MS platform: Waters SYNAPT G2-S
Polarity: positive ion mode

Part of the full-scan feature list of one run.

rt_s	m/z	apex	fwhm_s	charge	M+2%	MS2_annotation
38	171.149	2.1e4	15	-	-
43	104.107	3.1e4	13	-	-
46	118.087	4.1e5	17	1	-
46	203.053	8.8e4	17	-	-
46	162.113	4.9e4	12	1	-	C7H16NO3+
46	365.104	2.9e4	20	-	-
46	381.078	2.0e4	29	-	-
46	169.986	1.2e4	12	-	-
46	103.039	3.5e3	12	-	-
51	186.106	2.6e4	13	1	-
51	230.096	1.8e4	13	-	-
51	144.102	1.2e4	25	1	-
51	252.077	4.6e3	13	-	-
51	127.033	4.4e3	13	-	-
55	137.046	6.9e5	20	1	-
55	159.028	4.0e4	12	-	-
55	158.118	2.1e4	12	1	-
55	119.035	1.8e4	20	-	-
55	330.073	1.7e4	12	-	-
55	229.155	1.5e4	25	-	-
55	613.157	1.3e4	20	-	-
55	312.116	7.3e3	12	-	-
55	241.155	5.9e3	12	-	-
55	635.139	5.2e3	12	-	-
55	385.128	4.5e3	24	-	-
55	352.054	4.2e3	12	-	-
55	175.001	3.6e3	12	-	-
55	134.080	3.2e3	20	-	-
55	145.050	2.5e3	12	-	-
59	308.091	2.4e4	20	-	-
59	179.049	1.1e4	20	-	-
63	153.041	1.3e5	20	1	1
63	136.014	2.8e4	20	1	-
63	110.035	2.3e4	20	-	-
63	112.956	5.0e3	20	-	-
63	177.992	4.9e3	12	-	-
63	205.987	4.9e3	25	-	-
63	130.967	4.9e3	20	-	-
63	133.966	4.8e3	12	-	-
63	128.986	4.7e3	17	-	-
63	233.982	3.7e3	20	-	-
63	110.976	3.5e3	20	-	-
63	484.115	3.0e3	25	-	-
63	191.973	2.8e3	17	-	-
66	248.149	2.7e4	24	-	-	CAR 4:0;O, C11H21NO5 [M+H]+
66	136.076	2.1e4	15	1	-
66	119.049	1.3e4	15	1	-
66	165.055	1.2e4	15	-	-
66	290.135	9.8e3	20	1	-
66	147.044	8.6e3	15	-	-
66	123.044	7.8e3	15	-	-
66	130.050	7.7e3	28	-	-
66	307.083	7.7e3	25	2	-
66	182.081	7.0e3	15	-	-
66	161.092	5.6e3	24	-	-
66	388.019	4.2e3	24	-	-
66	373.054	4.0e3	20	-	-
66	215.103	3.3e3	20	-	-
66	355.073	2.8e3	25	-	-
71	123.056	4.1e5	20	1	-
71	267.058	3.9e4	17	1	-
71	113.035	9.9e3	17	-	-
71	542.056	6.5e3	25	-	-
71	238.975	5.0e3	17	-	-
71	150.982	4.5e3	17	-	-
71	329.027	3.3e3	25	-	-
71	225.966	3.1e3	17	1	-
71	315.999	3.0e3	17	-	-
75	106.029	3.2e3	20	-	-
79	176.066	3.5e3	17	-	-
83	175.977	5.3e3	17	-	-
83	217.987	4.7e3	20	-	-
83	455.088	3.7e3	15	-	-
83	157.966	3.0e3	17	-	-
83	276.144	2.8e3	12	-	-
88	136.040	4.9e3	15	-	-
88	426.046	4.2e3	12	-	-
88	175.048	4.0e3	20	-	-
91	137.046	7.3e5	17	1	-
91	291.070	8.3e4	17	1	2
91	152.057	3.2e4	17	-	-	C5H6N5O+
91	159.028	3.0e4	17	1	-
91	559.149	2.4e4	17	1	-	C20H24N8NaO10+
91	269.088	2.3e4	17	-	-
91	119.036	1.8e4	17	-	-
91	110.035	1.7e4	17	-	-
91	307.044	1.1e4	20	1	9
91	262.986	7.9e3	17	1	-
91	153.065	6.8e3	17	-	-
91	220.999	6.5e3	17	-	-
91	249.979	5.2e3	17	-	-
91	174.993	5.2e3	17	-	-
91	218.139	5.2e3	17	-	-
91	191.973	4.8e3	17	-	-
91	313.052	4.4e3	20	1	-
91	140.068	4.3e3	48	-	-
91	356.080	4.3e3	25	-	-
91	135.030	3.8e3	17	-	-
91	290.059	3.3e3	20	-	-
91	322.000	2.7e3	17	-	-
99	136.062	2.2e4	17	1	-
99	268.104	1.7e4	17	1	-	Adenosine, C10H13N5O4 [M+H]+
99	160.076	1.0e4	17	-	-
99	167.917	2.7e3	53	-	-
103	262.164	1.1e4	16	-	-
103	151.922	4.0e3	283	-	-
108	188.071	7.2e4	25	1	-
108	146.060	3.3e4	25	1	-
108	144.081	1.3e4	25	-	-
108	170.060	5.9e3	25	1	-
108	159.092	2.8e3	25	-	-
111	153.041	1.0e4	13	-	-
111	173.079	3.8e3	25	-	-
111	141.959	3.1e3	40	-	-
116	120.081	1.0e6	15	-	-
116	103.054	1.1e5	15	-	-
116	166.086	7.0e4	15	-	-	Phenylalanine, C9H11NO2 [M+H]+
116	290.159	4.2e4	12	-	-
116	118.065	2.9e4	15	-	-
116	250.093	1.7e4	12	-	-
116	119.071	6.9e3	20	-	-
116	175.008	6.7e3	32	-	-
116	245.099	3.9e3	20	-	-
119	217.105	5.1e4	12	-	-
119	155.003	8.1e3	25	-	-
119	221.090	3.2e3	29	-	-
123	359.103	5.6e4	16	-	-
123	133.076	3.2e4	12	-	-
123	229.155	1.2e4	24	-	-
123	116.071	7.4e3	16	-	-
123	152.071	5.4e3	12	-	-
123	136.931	3.0e3	20	-	-
128	188.071	7.1e4	12	1	-	C11H10NO2+
128	146.060	3.3e4	12	-	-
128	316.211	3.1e4	17	1	-
128	231.121	5.7e3	17	-	-
131	305.157	2.2e5	17	-	-
131	301.119	4.0e4	17	-	-
131	195.036	3.2e4	17	-	-
131	276.158	1.7e4	22	-	-
131	291.163	1.0e4	13	-	-
131	132.102	9.9e3	20	-	-
131	283.175	7.1e3	29	-	-
131	263.139	3.3e3	17	-	-
131	193.138	2.9e3	24	-	-
136	349.183	4.6e5	12	-	-
136	393.209	1.9e5	13	-	-
136	327.201	3.2e4	12	1	-
136	371.227	1.7e4	17	-	-
136	133.086	7.1e3	17	-	-
136	177.112	5.0e3	22	-	-
136	617.359	3.0e3	12	-	-
140	144.081	5.1e4	13	-	-
140	245.137	3.2e3	12	-	-
148	437.235	5.5e5	12	1	-
148	179.064	1.2e5	12	-	-
148	415.253	4.8e4	12	1	-
148	215.125	8.0e3	17	-	-
148	416.228	5.1e3	12	-	-
148	289.161	3.5e3	20	-	-
157	481.261	4.6e5	12	-	-
157	459.278	4.2e4	12	-	-
157	497.234	1.7e4	12	1	-
165	525.286	1.2e5	12	1	-
177	569.312	9.5e4	12	-	-
185	250.154	6.0e3	20	-	-
188	318.164	3.2e4	17	2	-
197	430.243	2.6e5	12	-	-
197	120.081	2.5e3	32	-	-
205	363.216	7.3e3	25	-	-
208	657.364	4.1e4	12	-	-
208	149.071	3.0e4	12	-	-
208	239.089	5.4e3	15	-	-
213	273.167	5.6e3	17	-	-
213	130.065	3.3e3	32	-	-
217	229.141	3.1e3	25	-	-
225	165.048	1.4e4	13	-	-
225	245.894	3.7e3	239	-	-
230	362.190	5.7e4	12	-	-
233	250.900	2.7e3	243	1	-
241	208.944	3.9e3	234	-	-
253	384.203	4.9e4	13	-	-
253	241.068	3.3e4	13	-	-
253	373.212	5.6e3	13	-	-
253	185.115	5.3e3	16	-	-
261	179.064	7.2e3	16	-	-
269	113.964	1.2e4	320	-	-
278	167.917	3.4e3	255	-	-
281	406.216	2.4e4	16	-	-
289	195.912	1.0e4	246	-	-
289	190.933	9.5e3	246	-	-
298	268.910	7.8e3	239	-	-
309	229.141	1.3e4	13	-	-
309	191.940	3.1e3	304	-	-
309	126.972	2.5e3	272	-	-
314	236.939	3.0e3	234	-	-
314	161.097	2.8e3	15	-	-
317	428.230	3.3e4	16	1	-
317	218.928	3.4e3	251	-	-
317	833.469	2.8e3	16	-	-
